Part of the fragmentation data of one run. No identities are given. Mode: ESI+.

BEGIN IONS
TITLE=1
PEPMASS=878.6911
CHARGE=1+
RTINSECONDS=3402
819.665 2
761.629 3
737.679 8
695.755 3
605.677 4
592.513 3
579.581 4
577.525 5
183.990 100
END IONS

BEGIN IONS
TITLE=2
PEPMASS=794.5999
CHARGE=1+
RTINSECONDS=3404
776.562 3
736.555 3
735.554 30
671.592 3
670.631 9
653.566 76
614.712 3
526.414 3
523.477 4
434.377 4
184.908 4
183.995 100
END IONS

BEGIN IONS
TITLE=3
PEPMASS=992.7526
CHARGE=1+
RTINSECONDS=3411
975.876 4
975.213 8
967.211 5
910.922 4
908.601 5
862.587 4
857.348 6
856.489 24
853.700 4
834.813 4
831.480 6
830.766 37
828.784 4
823.876 3
809.453 3
802.772 3
776.862 4
690.491 5
668.777 100
663.682 8
650.756 9
385.427 3
END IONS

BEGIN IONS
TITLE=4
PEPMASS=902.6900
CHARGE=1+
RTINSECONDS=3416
885.836 10
884.643 5
843.692 58
842.735 11
815.776 2
782.678 5
766.687 5
761.684 30
719.704 2
603.562 15
592.562 5
574.581 2
552.373 3
183.971 100
END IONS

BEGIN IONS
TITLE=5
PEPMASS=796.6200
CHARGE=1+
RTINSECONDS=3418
779.587 5
778.712 3
763.695 2
753.646 5
738.635 4
737.573 66
736.577 3
655.600 60
634.627 7
616.643 18
613.625 3
551.471 5
537.484 3
525.494 2
523.579 5
521.458 9
459.239 7
434.394 4
420.304 6
392.276 3
184.981 4
184.020 100
END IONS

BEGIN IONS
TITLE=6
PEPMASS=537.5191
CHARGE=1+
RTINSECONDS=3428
521.121 17
520.073 96
518.767 6
505.090 5
504.097 25
297.208 28
282.094 10
281.176 100
270.274 6
263.216 24
257.228 5
242.296 5
239.146 12
225.182 37
183.171 7
169.157 18
155.076 23
141.078 15
127.043 9
123.084 4
113.088 5
99.065 8
END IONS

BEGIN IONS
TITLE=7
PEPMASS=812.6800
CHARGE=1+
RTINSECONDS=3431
794.713 2
753.575 3
650.654 43
649.672 33
648.686 8
634.662 11
633.659 9
632.660 100
631.682 71
630.715 19
627.589 8
620.661 5
619.673 4
265.257 3
264.226 3
184.016 5
END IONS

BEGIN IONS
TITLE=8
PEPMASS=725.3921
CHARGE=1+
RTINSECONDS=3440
708.376 30
707.663 44
706.892 5
682.484 7
681.550 4
669.555 14
666.461 61
627.529 9
601.532 8
584.604 2
365.228 82
364.221 100
362.249 31
361.214 22
351.301 61
339.976 11
333.308 16
266.188 3
END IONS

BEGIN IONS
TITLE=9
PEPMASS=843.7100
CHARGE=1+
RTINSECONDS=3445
826.688 3
825.750 33
824.718 10
785.638 2
784.670 3
658.700 4
505.304 9
459.229 4
186.009 8
184.979 24
183.999 100
END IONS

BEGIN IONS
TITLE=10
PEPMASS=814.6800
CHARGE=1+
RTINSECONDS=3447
796.729 17
755.636 7
673.645 25
652.669 7
651.700 4
650.661 3
634.685 7
633.664 12
632.666 8
631.666 5
629.594 65
628.548 3
185.007 9
184.039 100
END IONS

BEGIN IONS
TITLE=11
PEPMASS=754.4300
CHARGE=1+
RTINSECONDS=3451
737.446 45
736.697 19
735.578 4
711.575 7
710.671 3
695.515 18
613.581 19
571.517 3
394.314 6
393.286 13
392.287 36
380.370 100
379.375 37
364.238 4
363.258 9
362.359 37
361.343 13
340.987 6
339.967 20
184.007 2
END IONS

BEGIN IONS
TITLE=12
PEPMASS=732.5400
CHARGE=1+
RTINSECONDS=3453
714.583 11
591.568 10
420.315 22
394.352 3
393.279 4
392.276 34
369.311 5
364.252 16
341.306 8
313.243 3
184.047 100
END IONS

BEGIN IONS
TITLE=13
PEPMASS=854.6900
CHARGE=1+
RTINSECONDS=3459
854.686 4
795.592 6
794.641 8
713.626 18
655.542 7
184.998 7
183.996 100
END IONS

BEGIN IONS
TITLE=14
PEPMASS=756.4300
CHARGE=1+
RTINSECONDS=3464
739.419 68
738.687 18
697.495 31
696.495 10
615.588 5
420.281 5
418.363 6
393.285 6
392.273 8
390.249 9
382.364 24
381.370 22
380.377 100
379.368 30
364.329 15
363.346 8
362.354 33
361.353 10
342.996 5
341.991 14
340.056 6
184.015 12
END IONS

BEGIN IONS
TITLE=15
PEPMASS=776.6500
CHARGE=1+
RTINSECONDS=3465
758.558 6
733.572 3
652.704 3
635.594 6
591.573 13
577.546 7
392.278 29
390.261 8
387.352 3
385.257 10
184.994 6
184.010 100
END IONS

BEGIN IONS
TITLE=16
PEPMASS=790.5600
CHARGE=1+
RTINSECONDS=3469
747.494 3
731.479 4
649.499 10
606.234 5
605.535 100
184.986 9
183.987 54
END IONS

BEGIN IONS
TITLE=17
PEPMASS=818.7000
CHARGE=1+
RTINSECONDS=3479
800.728 32
799.870 4
759.552 11
677.667 2
633.572 21
547.598 3
463.228 3
186.978 3
186.019 20
184.997 31
183.993 100
END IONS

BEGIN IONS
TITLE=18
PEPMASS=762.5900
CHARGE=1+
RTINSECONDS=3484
621.619 4
577.544 13
185.991 7
185.000 19
184.022 100
END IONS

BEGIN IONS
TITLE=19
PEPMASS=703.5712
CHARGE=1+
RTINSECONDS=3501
685.596 17
365.221 11
364.243 11
340.266 3
339.248 3
184.018 100
END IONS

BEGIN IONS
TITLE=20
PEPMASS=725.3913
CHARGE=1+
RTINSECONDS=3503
717.168 2
708.364 31
707.559 38
682.551 5
669.476 7
666.496 62
627.556 6
601.558 7
584.426 4
542.552 2
365.250 85
364.238 100
362.254 32
361.238 24
351.312 60
339.942 10
333.312 15
266.248 2
END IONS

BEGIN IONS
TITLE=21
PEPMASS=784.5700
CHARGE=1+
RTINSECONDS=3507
767.582 3
766.621 10
725.560 37
724.554 9
643.600 8
601.537 5
600.568 2
599.645 4
509.506 2
474.492 2
448.325 8
446.342 13
420.275 6
395.435 3
393.395 10
392.305 26
390.276 13
184.912 5
184.012 100
END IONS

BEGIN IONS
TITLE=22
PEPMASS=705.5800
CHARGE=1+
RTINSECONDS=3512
687.608 10
579.394 23
453.329 2
393.351 2
184.986 7
184.030 100
END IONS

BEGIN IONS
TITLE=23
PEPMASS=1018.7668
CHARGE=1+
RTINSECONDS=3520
1000.738 100
990.188 19
984.097 31
983.036 17
970.698 17
958.962 20
933.657 55
916.283 13
882.622 37
866.664 17
838.800 21
815.349 13
802.715 12
798.340 19
784.827 14
755.371 16
733.533 18
699.518 23
693.381 14
676.797 32
629.712 15
375.094 15
END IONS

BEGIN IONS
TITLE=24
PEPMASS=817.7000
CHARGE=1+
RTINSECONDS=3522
799.749 26
798.749 8
186.010 8
185.015 24
184.026 100
END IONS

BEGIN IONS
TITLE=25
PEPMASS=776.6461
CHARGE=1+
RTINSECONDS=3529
758.567 5
652.665 2
635.608 8
591.560 11
577.573 6
392.259 23
390.230 7
387.267 2
385.253 9
185.013 3
184.005 100
END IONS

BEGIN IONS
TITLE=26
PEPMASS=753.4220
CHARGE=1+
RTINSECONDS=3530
736.392 39
735.604 26
734.585 5
710.548 5
709.525 7
697.585 4
694.644 3
629.586 2
628.667 3
612.551 9
393.263 53
392.282 66
391.375 2
390.288 5
389.307 3
379.344 100
365.285 7
364.238 8
362.246 15
361.306 46
339.954 17
END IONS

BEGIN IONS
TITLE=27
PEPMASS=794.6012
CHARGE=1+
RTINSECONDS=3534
776.481 3
751.522 2
735.489 22
653.558 64
632.639 13
616.726 6
614.623 42
549.475 3
526.396 2
523.556 6
521.483 3
292.301 2
264.184 17
185.007 3
183.988 100
END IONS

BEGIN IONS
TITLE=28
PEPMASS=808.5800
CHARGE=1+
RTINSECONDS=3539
791.539 4
790.527 11
750.543 5
749.564 79
684.765 4
683.761 6
667.701 13
646.731 7
630.666 5
628.639 16
625.523 12
623.617 4
549.513 5
537.507 10
535.477 6
448.359 25
420.334 13
392.276 7
389.323 5
361.240 5
185.109 3
184.025 100
END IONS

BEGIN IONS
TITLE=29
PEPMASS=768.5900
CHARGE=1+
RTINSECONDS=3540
725.560 2
709.522 17
628.175 5
627.539 100
184.037 28
END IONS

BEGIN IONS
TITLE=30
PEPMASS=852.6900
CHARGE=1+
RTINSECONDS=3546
794.669 4
793.661 2
792.786 3
712.380 4
711.671 100
653.681 3
184.012 13
END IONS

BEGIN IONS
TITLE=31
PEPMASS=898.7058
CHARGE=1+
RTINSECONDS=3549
898.700 6
881.706 48
880.646 3
863.948 2
855.733 2
839.672 4
838.582 3
835.500 6
818.598 8
769.614 4
651.620 3
625.464 38
623.540 69
553.473 100
441.343 9
313.314 2
311.184 10
293.229 4
END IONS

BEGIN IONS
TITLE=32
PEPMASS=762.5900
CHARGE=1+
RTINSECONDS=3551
621.531 2
577.538 17
186.004 8
184.992 22
184.011 100
END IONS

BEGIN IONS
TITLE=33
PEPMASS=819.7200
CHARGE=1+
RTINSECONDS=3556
801.747 15
800.747 2
761.664 3
760.621 3
634.562 6
463.190 4
185.969 8
184.993 26
183.995 100
END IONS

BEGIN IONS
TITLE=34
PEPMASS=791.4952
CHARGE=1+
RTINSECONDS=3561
774.490 7
773.789 3
732.625 2
731.585 2
650.586 11
606.612 100
605.628 11
435.477 34
417.452 18
321.964 5
184.986 5
184.030 24
END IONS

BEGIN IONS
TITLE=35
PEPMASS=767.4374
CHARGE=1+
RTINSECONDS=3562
750.488 25
749.825 17
724.638 4
723.597 4
711.691 8
708.528 22
707.554 22
669.502 3
643.666 3
642.684 4
627.550 7
626.548 100
625.649 11
620.658 3
586.730 3
527.434 4
526.395 4
393.383 63
375.358 24
339.916 10
185.062 9
184.017 65
END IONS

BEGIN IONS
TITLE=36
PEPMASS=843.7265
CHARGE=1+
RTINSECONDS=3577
826.569 2
825.695 16
785.584 6
784.652 6
783.677 9
702.666 7
689.735 2
658.686 3
506.272 2
505.261 12
459.288 6
185.001 4
184.042 100
END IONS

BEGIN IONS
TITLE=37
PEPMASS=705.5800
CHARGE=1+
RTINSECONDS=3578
687.605 10
579.385 16
184.995 6
184.014 100
END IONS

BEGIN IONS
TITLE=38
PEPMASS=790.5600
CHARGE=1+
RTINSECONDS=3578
731.489 3
649.579 11
606.248 4
605.573 100
185.001 4
184.024 24
END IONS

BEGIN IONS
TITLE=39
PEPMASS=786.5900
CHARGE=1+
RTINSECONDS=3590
768.656 23
645.690 3
474.372 10
448.342 34
423.389 3
420.298 16
395.348 36
392.918 4
392.272 100
390.270 3
367.303 4
364.219 7
339.268 6
294.250 2
184.867 3
184.002 77
END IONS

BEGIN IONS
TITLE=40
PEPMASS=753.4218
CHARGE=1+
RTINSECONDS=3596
736.430 31
735.643 42
734.661 5
710.619 6
709.528 7
697.531 7
696.567 2
694.539 4
629.597 3
628.600 3
612.571 17
393.265 83
392.277 100
391.359 3
390.278 11
389.332 5
379.358 84
365.229 10
364.236 15
362.250 25
361.305 48
339.955 14
END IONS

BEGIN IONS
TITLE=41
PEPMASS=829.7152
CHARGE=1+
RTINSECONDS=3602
811.750 20
771.510 4
770.538 2
688.648 24
630.565 4
184.975 4
184.005 100
END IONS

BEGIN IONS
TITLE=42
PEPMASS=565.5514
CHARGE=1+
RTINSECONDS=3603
548.420 6
547.516 13
341.300 6
327.364 6
313.064 3
309.241 100
299.280 3
297.228 31
291.275 44
281.251 14
257.232 7
253.216 42
239.231 16
211.206 9
197.157 21
183.129 22
169.073 20
155.093 18
151.088 4
141.065 17
127.059 12
113.122 8
END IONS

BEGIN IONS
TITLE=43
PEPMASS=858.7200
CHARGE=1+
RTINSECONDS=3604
841.724 22
840.714 100
816.668 30
815.626 65
800.557 9
799.551 34
772.569 6
771.543 23
718.689 8
717.653 66
696.716 13
678.725 7
674.597 10
673.587 28
651.566 7
599.609 20
577.571 13
498.432 5
474.381 17
282.923 42
184.977 17
183.987 92
END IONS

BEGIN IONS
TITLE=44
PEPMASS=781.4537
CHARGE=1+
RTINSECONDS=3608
764.461 24
763.843 6
722.601 4
721.534 6
657.709 13
656.675 17
640.581 3
407.403 100
392.362 4
389.387 38
339.987 13
184.024 4
END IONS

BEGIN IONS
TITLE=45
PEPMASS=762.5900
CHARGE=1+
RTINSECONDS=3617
762.586 4
621.605 4
577.545 23
185.993 9
184.998 24
184.011 100
END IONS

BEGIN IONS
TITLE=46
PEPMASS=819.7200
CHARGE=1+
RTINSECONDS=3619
801.739 12
800.901 6
760.638 3
695.684 3
673.698 3
634.617 6
463.136 3
185.976 9
184.991 23
183.994 100
END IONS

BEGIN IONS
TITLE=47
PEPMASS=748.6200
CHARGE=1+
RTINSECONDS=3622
748.630 4
730.507 12
705.504 2
607.570 19
563.522 3
390.245 5
385.240 24
364.249 62
359.229 2
185.987 2
184.978 8
184.022 100
END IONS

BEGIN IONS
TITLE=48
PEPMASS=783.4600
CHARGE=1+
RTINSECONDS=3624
766.398 58
765.365 11
724.501 32
723.501 53
600.470 5
599.508 9
409.399 90
408.404 59
407.384 100
391.406 30
390.395 19
389.382 38
341.949 15
340.964 8
339.952 14
184.985 3
184.010 33
END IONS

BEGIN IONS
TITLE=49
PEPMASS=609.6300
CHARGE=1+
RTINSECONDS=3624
591.623 69
590.619 5
341.358 27
340.355 28
287.312 10
286.309 14
269.301 70
268.298 100
111.116 3
109.100 3
97.100 5
95.085 4
END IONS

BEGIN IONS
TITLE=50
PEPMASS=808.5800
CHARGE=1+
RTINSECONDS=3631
791.670 5
790.542 10
766.647 3
765.615 22
750.595 7
749.542 84
748.627 3
667.627 12
646.695 3
628.705 8
625.531 13
623.529 3
551.521 3
549.515 5
537.547 11
535.508 5
509.523 3
448.363 12
420.355 6
392.342 4
184.928 4
184.002 100
END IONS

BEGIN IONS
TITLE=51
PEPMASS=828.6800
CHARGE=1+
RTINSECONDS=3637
810.735 6
769.504 9
687.659 65
666.705 28
645.641 2
643.687 4
629.572 31
628.617 3
627.678 2
588.445 2
184.015 100
END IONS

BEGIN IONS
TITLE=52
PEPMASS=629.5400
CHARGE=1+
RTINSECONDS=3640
612.619 5
611.655 5
573.527 2
555.511 4
346.234 2
345.238 26
343.293 28
342.283 44
341.280 100
339.269 2
327.292 3
289.205 8
271.219 8
270.185 2
269.190 2
267.253 5
264.205 6
203.120 4
175.181 3
173.162 3
163.138 4
161.115 2
END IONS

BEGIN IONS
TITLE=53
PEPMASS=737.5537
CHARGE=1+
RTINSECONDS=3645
686.079 5
681.536 6
570.863 5
519.142 4
474.676 4
355.357 4
251.812 5
186.077 24
185.076 30
184.072 100
155.009 16
122.018 4
97.997 4
END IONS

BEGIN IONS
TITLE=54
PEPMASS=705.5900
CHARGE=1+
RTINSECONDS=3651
687.604 10
579.388 12
186.026 2
185.004 6
184.017 100
END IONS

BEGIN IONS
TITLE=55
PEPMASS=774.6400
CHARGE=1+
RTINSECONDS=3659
756.649 2
731.570 8
633.623 13
390.278 11
385.259 4
185.105 3
184.027 100
END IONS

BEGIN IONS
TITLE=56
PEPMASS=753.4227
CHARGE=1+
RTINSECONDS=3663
736.513 33
735.656 42
734.937 7
710.579 5
709.590 6
697.631 10
696.494 3
694.523 5
655.676 3
629.622 3
612.478 19
393.281 87
392.274 100
391.330 3
390.286 11
389.289 5
379.341 86
365.311 13
364.218 17
362.247 28
361.292 47
339.953 14
END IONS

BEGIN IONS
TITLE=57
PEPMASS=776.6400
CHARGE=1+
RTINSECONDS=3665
759.536 2
758.554 14
733.570 3
652.696 3
635.518 9
591.560 31
577.557 18
392.260 63
390.243 19
387.272 6
385.246 23
184.942 6
184.001 100
END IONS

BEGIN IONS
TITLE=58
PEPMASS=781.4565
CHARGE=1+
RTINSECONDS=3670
764.267 38
722.560 7
721.507 12
657.640 5
656.640 8
640.582 5
598.556 2
597.521 2
421.311 3
420.393 4
408.016 4
407.367 100
393.261 4
392.256 6
390.252 3
389.375 41
339.979 15
184.031 8
END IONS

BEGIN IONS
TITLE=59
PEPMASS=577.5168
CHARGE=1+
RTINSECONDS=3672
577.523 100
569.062 2
559.478 3
521.430 2
503.503 6
341.285 2
321.272 10
313.323 2
303.300 1
267.303 2
266.053 1
265.212 32
247.222 8
239.216 18
237.167 3
221.194 2
165.106 2
151.162 3
149.056 2
137.066 2
135.061 4
123.089 2
END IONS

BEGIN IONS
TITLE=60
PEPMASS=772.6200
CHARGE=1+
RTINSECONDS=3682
755.561 2
754.630 3
729.476 11
713.546 3
631.599 15
600.459 3
578.595 3
504.403 3
434.282 2
194.997 2
184.997 2
184.013 100
END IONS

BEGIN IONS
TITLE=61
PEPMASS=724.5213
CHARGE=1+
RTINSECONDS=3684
706.577 16
681.535 5
600.631 7
583.573 2
365.168 2
364.240 100
361.251 30
END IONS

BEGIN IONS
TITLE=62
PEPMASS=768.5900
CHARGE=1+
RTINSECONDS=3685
725.497 3
709.491 21
627.544 100
183.999 29
END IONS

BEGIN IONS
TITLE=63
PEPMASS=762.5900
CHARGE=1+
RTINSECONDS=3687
762.584 4
621.621 18
577.526 29
378.240 2
186.004 9
184.977 22
183.999 100
END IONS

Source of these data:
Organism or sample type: Homo sapiens
MS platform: LTQ Orbitrap Velos
Preparation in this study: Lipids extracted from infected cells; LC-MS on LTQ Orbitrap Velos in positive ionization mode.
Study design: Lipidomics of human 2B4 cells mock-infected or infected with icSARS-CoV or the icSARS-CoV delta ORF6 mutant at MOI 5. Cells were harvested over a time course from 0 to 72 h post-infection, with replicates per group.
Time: 12 h post-infection
Dose: MOI 5
Method: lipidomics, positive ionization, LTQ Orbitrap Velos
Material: cells
Treatment: icSARS-CoV delta ORF6 mutant infection
Strain: 2B4
Study: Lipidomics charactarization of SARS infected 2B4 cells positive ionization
